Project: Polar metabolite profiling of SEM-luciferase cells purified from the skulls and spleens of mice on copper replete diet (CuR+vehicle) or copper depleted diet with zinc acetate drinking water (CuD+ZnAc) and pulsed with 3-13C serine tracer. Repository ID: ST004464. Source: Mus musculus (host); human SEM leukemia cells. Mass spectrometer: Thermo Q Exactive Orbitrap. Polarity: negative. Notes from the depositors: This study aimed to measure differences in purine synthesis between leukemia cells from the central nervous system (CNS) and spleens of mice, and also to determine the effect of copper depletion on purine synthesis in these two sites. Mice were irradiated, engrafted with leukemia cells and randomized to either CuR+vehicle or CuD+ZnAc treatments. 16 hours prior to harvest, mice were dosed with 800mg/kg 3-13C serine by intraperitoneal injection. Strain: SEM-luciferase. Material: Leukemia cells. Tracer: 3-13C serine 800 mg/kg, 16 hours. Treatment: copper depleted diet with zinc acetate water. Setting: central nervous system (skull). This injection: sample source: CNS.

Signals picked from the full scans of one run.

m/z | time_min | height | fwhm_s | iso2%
98.949 | 0.06 | 7.8e5 | 11 | -
135.945 | 0.44 | 3.6e6 | 16 | -
416.844 | 0.51 | 1.8e5 | 85 | -
128.036 | 0.61 | 2.8e6 | 175 | -
125.900 | 0.69 | 2.8e5 | 6 | -
125.900 | 0.77 | 3.5e5 | 21 | -
116.929 | 0.79 | 1.1e6 | 58 | -
148.052 | 0.90 | 2.5e5 | 5 | -
163.063 | 0.90 | 2.4e5 | 6 | -
294.905 | 0.92 | 2.4e5 | 90 | -
184.969 | 1.00 | 3.4e5 | 95 | -
400.870 | 1.00 | 1.8e5 | 92 | -
203.987 | 1.00 | 1.5e5 | 82 | -
365.996 | 1.02 | 1.8e5 | 87 | -
135.946 | 1.04 | 4.3e6 | 36 | -
97.041 | 1.10 | 1.7e5 | 46 | -
178.935 | 1.12 | 2.5e5 | 88 | -
206.951 | 1.16 | 1.6e5 | 68 | -
107.037 | 1.18 | 6.4e5 | 5 | -
121.052 | 1.18 | 2.9e5 | 6 | -
188.940 | 1.20 | 6.6e5 | 76 | -
138.942 | 1.20 | 3.4e5 | 91 | -
182.932 | 1.20 | 2.6e5 | 83 | -
214.146 | 1.20 | 1.3e5 | 53 | -
350.872 | 1.22 | 1.9e5 | 92 | -
134.974 | 1.22 | 1.4e5 | 62 | -
122.968 | 1.26 | 1.3e6 | 93 | -
135.946 | 1.27 | 4.6e6 | 20 | -
162.961 | 1.27 | 1.6e6 | 84 | -
163.063 | 1.27 | 5.1e5 | 5 | -
244.907 | 1.27 | 4.1e5 | 89 | -
145.052 | 1.27 | 3.8e5 | 19 | -
91.030 | 1.27 | 3.7e5 | 49 | -
140.979 | 1.27 | 3.7e5 | 88 | -
351.013 | 1.27 | 2.9e5 | 87 | -
122.036 | 1.27 | 2.9e5 | 5 | -
216.090 | 1.27 | 1.9e5 | 11 | -
82.041 | 1.27 | 1.8e5 | 36 | -
107.025 | 1.27 | 1.8e5 | 23 | -
220.888 | 1.27 | 1.7e5 | 50 | -
198.079 | 1.27 | 1.7e5 | 11 | -
228.932 | 1.29 | 8.2e5 | 92 | -
310.879 | 1.29 | 2.6e5 | 91 | -
204.914 | 1.31 | 7.3e5 | 80 | -
125.901 | 1.31 | 2.8e5 | 18 | -
171.961 | 1.31 | 1.7e5 | 73 | -
145.984 | 1.35 | 2.0e5 | 71 | -
166.958 | 1.41 | 5.0e5 | 107 | -
135.945 | 1.43 | 4.3e6 | 19 | -
125.900 | 1.43 | 2.7e5 | 6 | -
114.937 | 1.45 | 3.5e5 | 33 | -
155.000 | 1.45 | 1.6e5 | 74 | -
132.057 | 1.47 | 3.3e6 | 5 | -
107.037 | 1.47 | 3.1e6 | 5 | -
148.052 | 1.47 | 1.5e6 | 5 | -
171.068 | 1.47 | 1.5e6 | 5 | -
163.063 | 1.47 | 1.4e6 | 5 | -
121.052 | 1.47 | 1.4e6 | 6 | -
109.041 | 1.47 | 1.2e6 | 12 | -
134.036 | 1.47 | 1.1e6 | 5 | -
159.068 | 1.47 | 1.0e6 | 5 | -
157.052 | 1.47 | 1.0e6 | 5 | -
175.063 | 1.47 | 9.7e5 | 6 | -
133.052 | 1.47 | 9.2e5 | 5 | -
131.036 | 1.47 | 8.8e5 | 5 | -
122.036 | 1.47 | 8.5e5 | 5 | -
136.052 | 1.47 | 8.2e5 | 5 | -
118.041 | 1.47 | 7.8e5 | 6 | -
189.079 | 1.47 | 7.1e5 | 5 | -
130.041 | 1.47 | 6.6e5 | 5 | -
177.079 | 1.47 | 6.0e5 | 7 | -
186.079 | 1.47 | 5.8e5 | 8 | -
147.068 | 1.47 | 5.8e5 | 6 | -
202.074 | 1.47 | 5.7e5 | 5 | -
120.057 | 1.47 | 5.7e5 | 5 | -
150.068 | 1.47 | 5.5e5 | 5 | -
187.063 | 1.47 | 5.2e5 | 5 | -
173.083 | 1.47 | 4.9e5 | 5 | -
162.068 | 1.47 | 4.7e5 | 5 | -
160.052 | 1.47 | 4.2e5 | 7 | -
105.046 | 1.47 | 4.0e5 | 5 | -
173.047 | 1.47 | 3.8e5 | 5 | -
201.078 | 1.47 | 3.7e5 | 5 | -
144.057 | 1.47 | 3.7e5 | 7 | -
161.047 | 1.47 | 3.5e5 | 6 | -
210.079 | 1.47 | 3.4e5 | 8 | -
255.101 | 1.47 | 3.2e5 | 6 | -
184.063 | 1.47 | 3.1e5 | 8 | -
123.057 | 1.47 | 2.9e5 | 19 | -
241.085 | 1.47 | 2.8e5 | 8 | -
121.041 | 1.47 | 2.7e5 | 5 | -
135.057 | 1.47 | 2.6e5 | 6 | -
185.083 | 1.47 | 2.6e5 | 17 | -
124.052 | 1.47 | 2.5e5 | 29 | -
203.094 | 1.47 | 2.4e5 | 7 | -
183.068 | 1.47 | 2.3e5 | 9 | -
125.036 | 1.47 | 2.2e5 | 5 | -
199.062 | 1.47 | 2.1e5 | 5 | -
138.068 | 1.47 | 1.9e5 | 9 | -
215.093 | 1.47 | 1.8e5 | 17 | -
116.026 | 1.47 | 1.8e5 | 8 | -
123.020 | 1.47 | 1.5e5 | 9 | -
151.052 | 1.47 | 1.5e5 | 43 | -
185.047 | 1.47 | 1.3e5 | 8 | -
182.047 | 1.47 | 1.3e5 | 7 | -
125.901 | 1.51 | 3.0e5 | 9 | -
295.886 | 1.61 | 2.3e5 | 7 | -
226.997 | 1.62 | 1.8e5 | 12 | -
297.884 | 1.62 | 1.8e5 | 15 | -
592.367 | 1.62 | 1.7e5 | 6 | -
295.138 | 1.62 | 1.7e5 | 63 | -
775.556 | 1.64 | 1.1e6 | 20 | -
461.251 | 1.64 | 1.1e6 | 8 | -
771.525 | 1.64 | 1.0e6 | 10 | -
838.567 | 1.64 | 7.3e5 | 15 | -
867.524 | 1.64 | 6.2e5 | 10 | -
821.538 | 1.64 | 5.3e5 | 10 | 28
332.175 | 1.64 | 5.1e5 | 12 | -
911.571 | 1.64 | 5.0e5 | 16 | -
808.519 | 1.64 | 3.8e5 | 8 | -
843.525 | 1.64 | 3.8e5 | 10 | -
416.763 | 1.64 | 2.5e5 | 6 | -
404.763 | 1.64 | 2.1e5 | 5 | -
848.556 | 1.64 | 1.9e5 | 12 | -
747.523 | 1.66 | 3.6e6 | 15 | 17
883.541 | 1.66 | 3.4e6 | 12 | -
788.552 | 1.66 | 2.8e6 | 22 | 15
834.535 | 1.66 | 2.1e6 | 10 | -
786.536 | 1.66 | 2.0e6 | 15 | -
773.541 | 1.66 | 1.8e6 | 10 | -
462.259 | 1.66 | 1.6e6 | 13 | -
865.510 | 1.66 | 1.1e6 | 9 | -
797.540 | 1.66 | 1.1e6 | 12 | 25
812.549 | 1.66 | 9.3e5 | 18 | 24
819.524 | 1.66 | 8.3e5 | 9 | -
795.524 | 1.66 | 5.7e5 | 13 | -
909.556 | 1.66 | 4.2e5 | 20 | -
833.523 | 1.66 | 4.0e5 | 6 | -
465.306 | 1.66 | 3.8e5 | 7 | -
881.526 | 1.66 | 3.7e5 | 8 | -
134.895 | 1.66 | 3.3e5 | 18 | -
832.518 | 1.66 | 3.2e5 | 9 | -
393.770 | 1.66 | 3.1e5 | 14 | -
913.586 | 1.66 | 2.9e5 | 7 | -
474.259 | 1.66 | 2.9e5 | 9 | -
98.398 | 1.66 | 2.7e5 | 12 | -
475.266 | 1.66 | 2.7e5 | 15 | -
869.538 | 1.66 | 2.7e5 | 7 | -
793.509 | 1.66 | 2.4e5 | 7 | -
392.762 | 1.66 | 2.3e5 | 7 | -
905.523 | 1.66 | 2.2e5 | 5 | -
856.519 | 1.66 | 2.2e5 | 6 | -
817.508 | 1.66 | 2.0e5 | 6 | -
841.511 | 1.66 | 1.8e5 | 6 | -
98.396 | 1.66 | 1.8e5 | 7 | -
182.989 | 1.66 | 1.7e5 | 39 | -
810.535 | 1.68 | 1.9e6 | 12 | -
473.284 | 1.68 | 1.5e6 | 14 | -
484.307 | 1.68 | 1.2e6 | 12 | -
769.510 | 1.68 | 1.0e6 | 12 | -
857.526 | 1.68 | 9.5e5 | 10 | -
861.557 | 1.68 | 8.3e5 | 14 | -
760.520 | 1.68 | 7.0e5 | 18 | -
859.540 | 1.68 | 6.0e5 | 8 | -
421.228 | 1.68 | 5.4e5 | 22 | -
824.551 | 1.68 | 4.0e5 | 15 | -
534.304 | 1.68 | 3.9e5 | 9 | -
327.192 | 1.68 | 3.8e5 | 119 | -
381.246 | 1.68 | 3.7e5 | 10 | -
434.310 | 1.68 | 3.5e5 | 6 | -
448.244 | 1.68 | 3.1e5 | 8 | -
737.153 | 1.68 | 2.9e5 | 14 | -
691.158 | 1.68 | 2.5e5 | 6 | -
744.557 | 1.68 | 2.4e5 | 10 | -
456.276 | 1.68 | 2.2e5 | 6 | -
765.186 | 1.68 | 2.0e5 | 7 | -
627.503 | 1.68 | 1.7e5 | 5 | -
270.135 | 1.68 | 1.7e5 | 9 | -
153.020 | 1.68 | 1.5e5 | 16 | -
654.307 | 1.70 | 2.6e6 | 8 | -
310.284 | 1.70 | 6.0e5 | 29 | -
461.752 | 1.70 | 5.8e5 | 10 | -
745.508 | 1.70 | 5.4e5 | 13 | -
907.539 | 1.70 | 5.0e5 | 9 | -
784.520 | 1.70 | 4.6e5 | 14 | -
762.515 | 1.70 | 3.9e5 | 32 | -
434.239 | 1.70 | 3.6e5 | 13 | -
321.212 | 1.70 | 3.3e5 | 9 | -
273.128 | 1.70 | 3.0e5 | 9 | -
719.494 | 1.70 | 2.9e5 | 7 | -
699.502 | 1.70 | 1.8e5 | 5 | -
764.529 | 1.72 | 1.1e6 | 56 | -
722.518 | 1.72 | 1.1e6 | 54 | -
570.129 | 1.72 | 1.0e6 | 19 | -
328.287 | 1.72 | 9.2e5 | 14 | -
626.275 | 1.72 | 5.5e5 | 11 | -
945.362 | 1.72 | 5.3e5 | 9 | -
329.250 | 1.72 | 4.8e5 | 14 | -
365.344 | 1.72 | 4.5e5 | 18 | -
353.217 | 1.72 | 3.2e5 | 17 | -
671.469 | 1.72 | 3.0e5 | 7 | -
333.281 | 1.72 | 3.0e5 | 13 | -
410.003 | 1.72 | 2.7e5 | 6 | -
777.562 | 1.72 | 2.1e5 | 8 | -
367.360 | 1.72 | 1.8e5 | 9 | -
327.234 | 1.74 | 1.2e6 | 14 | -
337.313 | 1.74 | 9.5e5 | 16 | -
866.562 | 1.74 | 8.6e5 | 41 | -
311.297 | 1.74 | 7.8e5 | 18 | -
282.281 | 1.74 | 7.0e5 | 9 | -
352.287 | 1.74 | 5.4e5 | 10 | -
894.591 | 1.74 | 5.2e5 | 63 | -
828.581 | 1.74 | 5.1e5 | 44 | -
305.250 | 1.74 | 4.5e5 | 25 | -
326.271 | 1.74 | 3.2e5 | 11 | -
873.609 | 1.74 | 2.8e5 | 19 | -
846.594 | 1.76 | 3.6e6 | 78 | -
539.159 | 1.76 | 2.5e6 | 28 | -
265.149 | 1.76 | 1.8e6 | 17 | -
307.265 | 1.76 | 7.1e5 | 17 | -
268.984 | 1.76 | 6.9e5 | 14 | -
456.965 | 1.76 | 4.3e5 | 6 | -
763.518 | 1.76 | 3.5e5 | 10 | -
214.001 | 1.76 | 3.4e5 | 6 | -
270.253 | 1.76 | 3.3e5 | 8 | -
295.266 | 1.76 | 2.5e5 | 6 | -
394.272 | 1.76 | 2.3e5 | 14 | -
489.279 | 1.76 | 1.9e5 | 12 | -
155.993 | 1.78 | 3.1e6 | 28 | -
309.281 | 1.78 | 2.7e6 | 17 | -
253.218 | 1.78 | 2.5e6 | 22 | -
844.578 | 1.78 | 2.3e6 | 59 | -
352.972 | 1.78 | 1.8e6 | 24 | -
244.009 | 1.78 | 1.1e6 | 23 | -
331.265 | 1.78 | 1.0e6 | 15 | -
423.036 | 1.78 | 8.8e5 | 25 | -
369.981 | 1.78 | 8.5e5 | 8 | -
312.292 | 1.78 | 8.0e5 | 24 | -
822.583 | 1.78 | 7.9e5 | 72 | -
154.997 | 1.78 | 6.4e5 | 7 | -
383.010 | 1.78 | 5.7e5 | 21 | -
290.991 | 1.78 | 5.1e5 | 26 | -
854.598 | 1.78 | 4.9e5 | 62 | -
351.005 | 1.78 | 4.7e5 | 24 | -
384.058 | 1.78 | 4.0e5 | 25 | -
277.218 | 1.78 | 3.7e5 | 9 | -
761.522 | 1.78 | 3.4e5 | 16 | -
298.276 | 1.78 | 3.2e5 | 11 | -
486.997 | 1.78 | 2.1e5 | 10 | -
339.328 | 1.78 | 2.1e5 | 10 | -
848.010 | 1.80 | 2.5e6 | 16 | 22
870.594 | 1.80 | 2.2e6 | 70 | -
251.097 | 1.80 | 2.0e6 | 16 | -
308.982 | 1.80 | 1.6e6 | 25 | -
391.026 | 1.80 | 1.5e6 | 24 | -
793.549 | 1.80 | 1.4e6 | 22 | -
271.229 | 1.80 | 1.1e6 | 19 | -
277.181 | 1.80 | 9.7e5 | 25 | -
303.234 | 1.80 | 9.4e5 | 17 | -
416.949 | 1.80 | 9.4e5 | 19 | -
447.136 | 1.80 | 8.3e5 | 17 | -
738.513 | 1.80 | 7.5e5 | 13 | -
765.533 | 1.80 | 5.4e5 | 56 | -
341.061 | 1.80 | 5.0e5 | 16 | -
555.276 | 1.80 | 4.9e5 | 15 | -
277.991 | 1.80 | 4.3e5 | 11 | -
840.545 | 1.80 | 2.9e5 | 11 | -
802.566 | 1.80 | 2.8e5 | 21 | -
829.584 | 1.80 | 2.8e5 | 9 | -
279.234 | 1.82 | 2.8e6 | 18 | -
818.561 | 1.82 | 2.8e6 | 67 | -
868.578 | 1.82 | 2.2e6 | 59 | -
422.974 | 1.82 | 1.9e6 | 22 | -
506.980 | 1.82 | 1.6e6 | 26 | -
269.249 | 1.82 | 1.3e6 | 18 | -
241.218 | 1.82 | 1.1e6 | 30 | -
213.187 | 1.82 | 9.7e5 | 23 | -
367.266 | 1.82 | 9.2e5 | 14 | -
236.106 | 1.82 | 8.5e5 | 26 | -
299.260 | 1.82 | 8.2e5 | 22 | -
279.161 | 1.82 | 8.1e5 | 28 | -
284.260 | 1.82 | 7.7e5 | 15 | -
243.197 | 1.82 | 6.6e5 | 22 | -
277.145 | 1.82 | 6.4e5 | 29 | -
227.166 | 1.82 | 5.9e5 | 28 | -
193.160 | 1.82 | 5.6e5 | 25 | -
890.561 | 1.82 | 4.0e5 | 11 | -
673.486 | 1.82 | 4.0e5 | 33 | -
354.103 | 1.82 | 3.7e5 | 5 | -
328.238 | 1.82 | 3.5e5 | 11 | -
127.004 | 1.82 | 3.5e5 | 5 | -
297.147 | 1.82 | 3.1e5 | 10 | -
575.137 | 1.82 | 2.7e5 | 11 | -
627.364 | 1.82 | 2.7e5 | 13 | -
323.170 | 1.82 | 2.6e5 | 63 | -
210.041 | 1.84 | 1.3e6 | 28 | -
337.014 | 1.84 | 5.9e5 | 19 | -
776.558 | 1.84 | 5.2e5 | 29 | -
257.991 | 1.84 | 5.2e5 | 29 | -
816.544 | 1.84 | 4.7e5 | 48 | -
295.156 | 1.84 | 4.3e5 | 24 | -
378.810 | 1.84 | 3.7e5 | 28 | -
599.322 | 1.84 | 3.2e5 | 7 | -
390.241 | 1.84 | 3.1e5 | 13 | -
616.474 | 1.84 | 2.6e5 | 9 | -
714.513 | 1.84 | 2.5e5 | 14 | -
368.072 | 1.85 | 2.5e6 | 16 | -
180.013 | 1.85 | 1.6e6 | 25 | -
485.993 | 1.85 | 1.5e6 | 19 | -
482.256 | 1.85 | 8.6e5 | 11 | -
253.145 | 1.85 | 8.2e5 | 23 | -
221.155 | 1.85 | 6.7e5 | 29 | -
239.060 | 1.85 | 6.2e5 | 26 | -
394.008 | 1.85 | 5.2e5 | 16 | -
168.967 | 1.85 | 5.2e5 | 25 | -
382.999 | 1.85 | 5.0e5 | 25 | -
583.336 | 1.85 | 4.7e5 | 9 | -
255.197 | 1.85 | 4.5e5 | 24 | -
257.177 | 1.85 | 4.5e5 | 28 | -
241.073 | 1.85 | 4.0e5 | 19 | -
227.018 | 1.85 | 3.9e5 | 19 | -
139.023 | 1.85 | 3.6e5 | 15 | -
91.717 | 1.85 | 3.0e5 | 15 | -
229.987 | 1.85 | 2.9e5 | 7 | -
619.294 | 1.85 | 2.9e5 | 13 | -
404.118 | 1.85 | 2.8e5 | 14 | -
741.532 | 1.85 | 2.7e5 | 24 | -
763.567 | 1.87 | 1.9e6 | 67 | -
269.213 | 1.87 | 1.4e6 | 28 | -
259.985 | 1.87 | 9.8e5 | 25 | -
742.544 | 1.87 | 9.2e5 | 75 | -
554.134 | 1.87 | 9.2e5 | 19 | -
212.003 | 1.87 | 8.8e5 | 28 | -
350.017 | 1.87 | 8.1e5 | 30 | -
574.133 | 1.87 | 6.2e5 | 26 | -
334.003 | 1.87 | 5.7e5 | 26 | -
154.997 | 1.87 | 5.7e5 | 9 | -
335.224 | 1.87 | 4.8e5 | 28 | -
699.501 | 1.87 | 4.1e5 | 28 | -
761.552 | 1.87 | 3.8e5 | 55 | -
257.213 | 1.87 | 3.5e5 | 17 | -
671.389 | 1.87 | 3.4e5 | 13 | -
715.417 | 1.87 | 3.2e5 | 7 | -
143.072 | 1.87 | 2.9e5 | 26 | -
152.985 | 1.87 | 2.9e5 | 9 | -
313.176 | 1.87 | 2.9e5 | 76 | -
499.102 | 1.87 | 2.8e5 | 9 | -
315.255 | 1.87 | 2.8e5 | 13 | -
297.154 | 1.89 | 4.6e6 | 92 | -
349.010 | 1.89 | 4.4e6 | 24 | -
364.987 | 1.89 | 3.8e6 | 25 | -
326.189 | 1.89 | 3.3e6 | 141 | -
792.546 | 1.89 | 2.5e6 | 68 | -
199.171 | 1.89 | 2.4e6 | 29 | -
842.563 | 1.89 | 2.4e6 | 68 | -
248.081 | 1.89 | 1.9e6 | 15 | -
420.035 | 1.89 | 1.6e6 | 23 | -
297.245 | 1.89 | 1.4e6 | 25 | -
239.130 | 1.89 | 1.4e6 | 26 | -
224.003 | 1.89 | 1.3e6 | 21 | -
313.166 | 1.89 | 1.1e6 | 40 | -
209.155 | 1.89 | 8.9e5 | 17 | -
872.605 | 1.89 | 8.4e5 | 72 | -
319.229 | 1.89 | 7.4e5 | 17 | -
341.197 | 1.89 | 6.6e5 | 8 | -
195.140 | 1.89 | 6.6e5 | 21 | -
105.751 | 1.89 | 6.1e5 | 23 | -
325.167 | 1.89 | 5.3e5 | 26 | -
438.993 | 1.89 | 5.0e5 | 34 | -
225.187 | 1.89 | 5.0e5 | 14 | -
363.979 | 1.89 | 4.7e5 | 15 | -
179.018 | 1.89 | 4.6e5 | 23 | -
379.208 | 1.89 | 4.3e5 | 15 | -
422.767 | 1.89 | 4.2e5 | 13 | -
556.167 | 1.89 | 4.0e5 | 11 | -
299.187 | 1.89 | 3.8e5 | 21 | -
392.029 | 1.89 | 3.8e5 | 24 | -
229.181 | 1.89 | 3.4e5 | 17 | -
478.296 | 1.89 | 3.1e5 | 19 | -
301.218 | 1.89 | 3.1e5 | 15 | -
281.177 | 1.89 | 2.4e5 | 15 | -
94.114 | 1.89 | 2.2e5 | 9 | -
454.970 | 1.91 | 4.6e6 | 28 | 29
265.030 | 1.91 | 3.1e6 | 19 | -
275.980 | 1.91 | 1.8e6 | 23 | -
750.551 | 1.91 | 1.7e6 | 75 | -
393.024 | 1.91 | 1.3e6 | 16 | -
260.993 | 1.91 | 1.2e6 | 19 | -
349.979 | 1.91 | 1.0e6 | 15 | -
456.941 | 1.91 | 7.0e5 | 31 | -
426.989 | 1.91 | 6.6e5 | 16 | -
892.577 | 1.91 | 6.2e5 | 40 | -
285.208 | 1.91 | 6.1e5 | 28 | -
536.506 | 1.91 | 5.2e5 | 30 | -
639.902 | 1.91 | 5.2e5 | 16 | -
94.754 | 1.91 | 4.7e5 | 22 | -
856.613 | 1.91 | 4.6e5 | 60 | -
305.020 | 1.91 | 4.2e5 | 23 | -
540.162 | 1.91 | 4.1e5 | 11 | -
316.012 | 1.91 | 3.6e5 | 14 | -
